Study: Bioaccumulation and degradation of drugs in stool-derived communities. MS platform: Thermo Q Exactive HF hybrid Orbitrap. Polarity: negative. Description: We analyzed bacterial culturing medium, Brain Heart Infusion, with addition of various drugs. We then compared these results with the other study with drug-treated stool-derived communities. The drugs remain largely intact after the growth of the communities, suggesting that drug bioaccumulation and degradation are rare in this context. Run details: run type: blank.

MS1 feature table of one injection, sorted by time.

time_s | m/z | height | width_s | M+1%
195 | 310.931 | 4.7e4 | 24 | -
195 | 374.897 | 2.9e4 | 16 | -
195 | 103.919 | 5.8e4 | 15 | -
195 | 246.886 | 4.6e4 | 12 | -
195 | 307.856 | 4.2e4 | 24 | -
195 | 208.917 | 3.4e4 | 11 | -
195 | 236.929 | 2.3e4 | 6 | -
196 | 225.897 | 1.1e5 | 28 | -
196 | 226.927 | 8.5e4 | 13 | -
196 | 175.959 | 8.2e4 | 10 | -
196 | 172.867 | 8.2e4 | 18 | -
196 | 304.915 | 8.1e4 | 9 | -
196 | 87.924 | 6.9e4 | 30 | -
196 | 111.008 | 5.1e4 | 4 | -
196 | 164.927 | 5.0e4 | 15 | -
196 | 534.805 | 3.8e4 | 10 | -
196 | 100.953 | 2.8e4 | 19 | -
196 | 438.856 | 2.3e4 | 14 | -
196 | 372.858 | 2.1e4 | 3 | -
196 | 177.903 | 2.0e4 | 10 | -
196 | 388.874 | 1.2e5 | 14 | -
196 | 450.844 | 4.1e4 | 8 | -
196 | 274.972 | 4.1e4 | 13 | -
196 | 227.894 | 4.0e4 | 21 | -
196 | 98.906 | 3.5e4 | 6 | -
196 | 61.988 | 1.9e4 | 7 | -
197 | 91.019 | 7.5e4 | 7 | -
197 | 159.886 | 4.3e4 | 16 | -
197 | 242.943 | 1.7e5 | 20 | -
197 | 378.846 | 2.6e4 | 5 | -
197 | 294.915 | 2.5e4 | 15 | -
197 | 205.923 | 2.3e4 | 27 | -
197 | 554.719 | 2.2e4 | 3 | -
197 | 464.821 | 2.2e4 | 8 | -
197 | 164.035 | 2.2e4 | 20 | -
198 | 318.871 | 2.1e4 | 12 | -
198 | 199.898 | 2.0e4 | 14 | -
198 | 280.989 | 1.9e4 | 3 | -
198 | 90.987 | 8.0e4 | 9 | -
198 | 199.886 | 6.8e4 | 20 | -
198 | 191.946 | 6.6e4 | 24 | -
198 | 456.862 | 3.8e4 | 9 | -
198 | 163.039 | 2.1e4 | 5 | -
198 | 252.903 | 2.7e4 | 4 | -
198 | 324.881 | 2.2e4 | 11 | -
199 | 327.859 | 1.9e4 | 2 | -
199 | 210.884 | 8.1e4 | 22 | -
199 | 156.929 | 2.3e4 | 7 | -
199 | 224.909 | 1.1e5 | 22 | -
199 | 280.938 | 4.0e4 | 13 | -
199 | 90.999 | 2.7e4 | 4 | -
199 | 175.000 | 2.5e4 | 12 | -
199 | 287.941 | 2.4e4 | 19 | -
199 | 205.009 | 2.1e4 | 5 | -
199 | 198.922 | 3.4e4 | 11 | -
199 | 419.895 | 2.0e4 | 4 | -
200 | 389.862 | 5.3e4 | 18 | -
200 | 372.901 | 3.0e4 | 7 | -
200 | 257.006 | 2.0e4 | 3 | -
200 | 128.974 | 8.5e4 | 12 | -
200 | 61.996 | 2.7e4 | 12 | -
200 | 123.946 | 2.1e4 | 16 | -
200 | 132.867 | 2.2e5 | 7 | -
200 | 161.884 | 3.2e4 | 2 | -
200 | 136.871 | 3.0e4 | 11 | -
200 | 174.914 | 2.6e4 | 9 | -
200 | 152.996 | 2.6e4 | 8 | -
200 | 75.008 | 2.0e5 | 48 | -
200 | 136.862 | 6.6e4 | 27 | -
200 | 289.012 | 2.2e4 | 3 | -
201 | 178.957 | 9.4e4 | 14 | -
201 | 134.874 | 2.7e4 | 8 | -
201 | 341.836 | 2.0e4 | 3 | -
201 | 358.843 | 2.0e4 | 3 | -
201 | 232.952 | 1.9e4 | 10 | -
201 | 132.867 | 2.0e5 | 1 | -
201 | 152.978 | 1.9e5 | 12 | -
201 | 206.972 | 1.7e5 | 12 | -
201 | 146.931 | 2.0e4 | 3 | -
201 | 298.943 | 2.7e4 | 11 | -
201 | 160.892 | 2.4e4 | 12 | -
201 | 200.919 | 2.4e4 | 11 | -
201 | 180.862 | 2.3e4 | 5 | -
201 | 140.035 | 2.0e4 | 2 | -
202 | 190.882 | 3.9e4 | 8 | -
202 | 181.976 | 3.7e4 | 8 | -
202 | 245.947 | 3.0e4 | 17 | -
202 | 126.979 | 2.3e4 | 10 | -
202 | 163.014 | 2.0e4 | 4 | -
202 | 178.977 | 2.1e5 | 12 | -
202 | 112.992 | 2.5e4 | 3 | -
202 | 155.896 | 2.0e4 | 3 | -
202 | 110.942 | 2.0e4 | 8 | -
202 | 204.956 | 1.5e5 | 14 | -
202 | 212.881 | 4.7e4 | 4 | -
202 | 228.960 | 4.0e4 | 11 | -
202 | 248.849 | 3.2e4 | 13 | -
202 | 185.865 | 2.3e4 | 9 | -
202 | 355.020 | 2.0e4 | 6 | -
202 | 259.919 | 2.0e4 | 18 | -
202 | 162.982 | 2.0e4 | 6 | -
203 | 256.955 | 1.6e5 | 12 | -
203 | 111.008 | 4.7e4 | 3 | -
203 | 112.992 | 3.6e4 | 3 | -
203 | 159.102 | 2.8e4 | 28 | -
203 | 333.018 | 1.9e4 | 4 | -
203 | 101.024 | 1.8e5 | 43 | -
203 | 241.899 | 5.5e4 | 13 | -
203 | 306.938 | 2.9e4 | 8 | -
203 | 277.011 | 2.1e4 | 6 | -
204 | 254.939 | 4.6e4 | 9 | -
204 | 267.874 | 3.7e4 | 10 | -
204 | 184.950 | 2.7e4 | 11 | -
204 | 156.894 | 2.0e4 | 14 | -
204 | 99.044 | 1.9e4 | 7 | -
204 | 113.008 | 1.6e5 | 1 | -
204 | 161.893 | 2.4e4 | 3 | -
204 | 191.023 | 2.0e4 | 3 | -
205 | 194.082 | 5.4e4 | 14 | -
205 | 240.855 | 3.4e4 | 17 | -
205 | 457.849 | 3.2e4 | 7 | -
205 | 188.887 | 2.0e4 | 7 | -
205 | 214.880 | 1.9e5 | 20 | -
205 | 265.877 | 8.4e4 | 15 | -
205 | 229.874 | 7.0e4 | 31 | -
205 | 197.852 | 6.0e4 | 13 | -
205 | 341.908 | 2.8e4 | 16 | -
205 | 168.886 | 2.1e4 | 12 | -
205 | 90.027 | 2.8e4 | 23 | -
205 | 342.916 | 2.5e4 | 28 | -
205 | 191.928 | 4.0e4 | 2 | -
205 | 192.066 | 2.9e4 | 18 | -
205 | 178.884 | 2.4e4 | 7 | -
205 | 122.893 | 2.1e4 | 10 | -
205 | 198.966 | 2.0e4 | 3 | -
206 | 246.852 | 2.9e4 | 11 | -
206 | 434.859 | 2.0e4 | 9 | -
206 | 61.996 | 3.3e4 | 17 | -
206 | 126.030 | 2.5e4 | 47 | -
206 | 478.800 | 2.2e4 | 4 | -
206 | 146.024 | 2.0e4 | 8 | -
206 | 189.858 | 1.8e5 | 32 | -
206 | 170.833 | 9.9e4 | 20 | -
206 | 216.877 | 6.1e4 | 15 | -
206 | 199.898 | 2.5e4 | 9 | -
206 | 200.092 | 2.3e4 | 28 | -
207 | 132.867 | 2.3e5 | 10 | -
207 | 102.975 | 3.9e4 | 10 | -
207 | 197.902 | 3.6e4 | 24 | -
207 | 90.999 | 2.7e4 | 4 | -
207 | 259.918 | 2.4e4 | 2 | -
207 | 486.766 | 2.1e4 | 3 | -
207 | 289.012 | 2.3e4 | 6 | -
207 | 303.913 | 2.2e4 | 9 | -
207 | 90.987 | 9.0e4 | 7 | -
207 | 276.929 | 4.9e4 | 36 | -
207 | 61.979 | 3.0e4 | 2 | -
207 | 226.909 | 2.6e4 | 14 | -
207 | 69.006 | 2.2e4 | 3 | -
207 | 300.920 | 2.0e4 | 2 | -
207 | 325.185 | 1.9e4 | 3 | -
208 | 91.005 | 6.2e4 | 2 | -
208 | 108.045 | 3.1e4 | 39 | -
208 | 124.954 | 2.5e4 | 15 | -
208 | 134.864 | 1.6e5 | 26 | -
208 | 168.836 | 6.8e4 | 22 | -
208 | 195.855 | 6.6e4 | 15 | -
208 | 118.029 | 2.5e4 | 7 | -
208 | 105.018 | 2.5e4 | 11 | -
208 | 112.040 | 2.3e4 | 6 | -
208 | 239.014 | 1.9e4 | 1 | -
208 | 115.003 | 2.2e4 | 2 | -
209 | 190.975 | 3.9e4 | 13 | -
209 | 277.877 | 3.5e4 | 31 | -
209 | 231.871 | 3.0e4 | 30 | -
209 | 146.970 | 2.5e4 | 7 | -
209 | 174.828 | 2.5e4 | 8 | -
209 | 226.966 | 2.0e4 | 2 | -
209 | 322.887 | 2.6e4 | 7 | -
209 | 271.021 | 2.2e4 | 3 | -
209 | 163.039 | 2.1e4 | 12 | -
209 | 143.864 | 2.1e4 | 6 | -
209 | 337.876 | 2.0e4 | 3 | -
209 | 357.924 | 4.8e4 | 22 | -
209 | 252.916 | 2.6e4 | 21 | -
209 | 417.854 | 2.1e4 | 3 | -
210 | 114.989 | 5.4e4 | 25 | -
210 | 109.029 | 3.0e4 | 19 | -
210 | 68.013 | 2.4e4 | 2 | -
210 | 233.971 | 2.3e4 | 4 | -
210 | 233.936 | 2.0e4 | 4 | -
210 | 374.897 | 2.0e4 | 3 | -
210 | 353.896 | 1.9e4 | 7 | -
210 | 191.024 | 2.8e4 | 8 | -
210 | 146.024 | 2.1e4 | 2 | -
210 | 142.928 | 2.4e4 | 2 | -
210 | 259.919 | 2.2e4 | 2 | -
210 | 311.169 | 2.1e4 | 9 | -
210 | 267.848 | 4.9e4 | 12 | -
210 | 165.019 | 2.1e4 | 4 | -
